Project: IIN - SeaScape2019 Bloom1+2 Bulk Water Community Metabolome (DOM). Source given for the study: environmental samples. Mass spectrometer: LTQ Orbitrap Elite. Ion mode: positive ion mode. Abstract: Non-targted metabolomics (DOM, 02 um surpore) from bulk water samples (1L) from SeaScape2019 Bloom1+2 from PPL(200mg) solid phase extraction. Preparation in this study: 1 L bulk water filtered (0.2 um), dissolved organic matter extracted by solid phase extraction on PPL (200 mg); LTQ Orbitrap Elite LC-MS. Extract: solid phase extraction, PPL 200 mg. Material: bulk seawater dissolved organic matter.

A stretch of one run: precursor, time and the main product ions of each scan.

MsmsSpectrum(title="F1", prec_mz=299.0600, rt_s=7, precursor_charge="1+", mz_values=[103.075,97.101,253.194,83.085,281.118,225.125,117.091,149.132,85.101,81.069,109.101,163.148,107.085,135.116,211.147,57.070,119.086,143.106,278.192,159.117,201.091,99.892], intensity_values=[999,944,906,889,696,661,652,629,619,584,571,519,499,425,414,399,374,370,359,359,357,351])

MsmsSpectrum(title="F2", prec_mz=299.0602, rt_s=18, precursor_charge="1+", mz_values=[117.091,253.196,103.075,71.086,281.154,69.070,97.101,149.133,253.159,135.117,253.122,271.132,85.101,139.113,225.128,257.117,281.116,97.066,81.903,223.756,280.008,255.099], intensity_values=[999,995,889,760,753,686,606,603,562,558,525,409,393,393,390,378,367,358,353,345,341,340])

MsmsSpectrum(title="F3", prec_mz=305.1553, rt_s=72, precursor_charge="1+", mz_values=[305.156,287.101,287.137,287.172,277.117], intensity_values=[999,15,11,8,5])

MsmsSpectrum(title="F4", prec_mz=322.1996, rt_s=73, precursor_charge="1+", mz_values=[322.202,304.122,304.075,278.059], intensity_values=[999,14,13,8])

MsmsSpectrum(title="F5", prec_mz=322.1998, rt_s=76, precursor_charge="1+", mz_values=[322.202,304.077,304.122,304.154], intensity_values=[999,10,10,10])

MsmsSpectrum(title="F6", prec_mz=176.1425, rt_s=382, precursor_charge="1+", mz_values=[176.143,120.080], intensity_values=[999,775])

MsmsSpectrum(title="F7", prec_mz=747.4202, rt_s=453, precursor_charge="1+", mz_values=[747.423,441.798], intensity_values=[999,8])

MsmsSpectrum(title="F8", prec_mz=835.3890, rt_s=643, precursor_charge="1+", mz_values=[835.390,569.312,803.363,570.320,299.255], intensity_values=[999,344,44,28,20])

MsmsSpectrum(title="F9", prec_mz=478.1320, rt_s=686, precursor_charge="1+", mz_values=[460.318,460.132,251.054,440.165,149.023,174.102,177.937,207.065,298.145,119.085,464.863,352.298,372.166,125.098,69.987,50.073], intensity_values=[999,893,884,857,834,702,592,578,554,545,542,534,532,487,482,465])

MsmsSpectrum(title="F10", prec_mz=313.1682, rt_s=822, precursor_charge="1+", mz_values=[313.169,189.078], intensity_values=[999,8])

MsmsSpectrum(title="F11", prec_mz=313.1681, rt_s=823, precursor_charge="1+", mz_values=[313.169,312.160], intensity_values=[999,109])

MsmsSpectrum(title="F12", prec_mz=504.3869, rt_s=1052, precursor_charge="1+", mz_values=[504.389,313.273,341.267,413.287], intensity_values=[999,13,12,8])

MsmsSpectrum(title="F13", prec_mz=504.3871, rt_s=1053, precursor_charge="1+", mz_values=[504.386,341.268,313.273,413.292], intensity_values=[999,14,13,8])

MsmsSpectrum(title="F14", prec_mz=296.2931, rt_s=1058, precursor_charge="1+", mz_values=[296.294,296.061,296.210,296.114], intensity_values=[999,178,176,35])

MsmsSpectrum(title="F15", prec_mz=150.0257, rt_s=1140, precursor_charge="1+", mz_values=[150.026,122.031,121.028,66.042,112.047], intensity_values=[999,110,18,6,5])

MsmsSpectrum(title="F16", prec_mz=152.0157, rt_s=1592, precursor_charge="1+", mz_values=[152.016,124.076,110.060], intensity_values=[999,8,7])

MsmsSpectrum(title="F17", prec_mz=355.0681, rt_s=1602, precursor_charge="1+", mz_values=[91.057,285.009,355.068,303.019,268.978,286.987,73.047,114.073,304.998,345.792,332.207,264.708,136.156,153.130,331.025,208.065], intensity_values=[999,704,643,460,295,221,80,74,56,48,42,40,34,33,33,32])
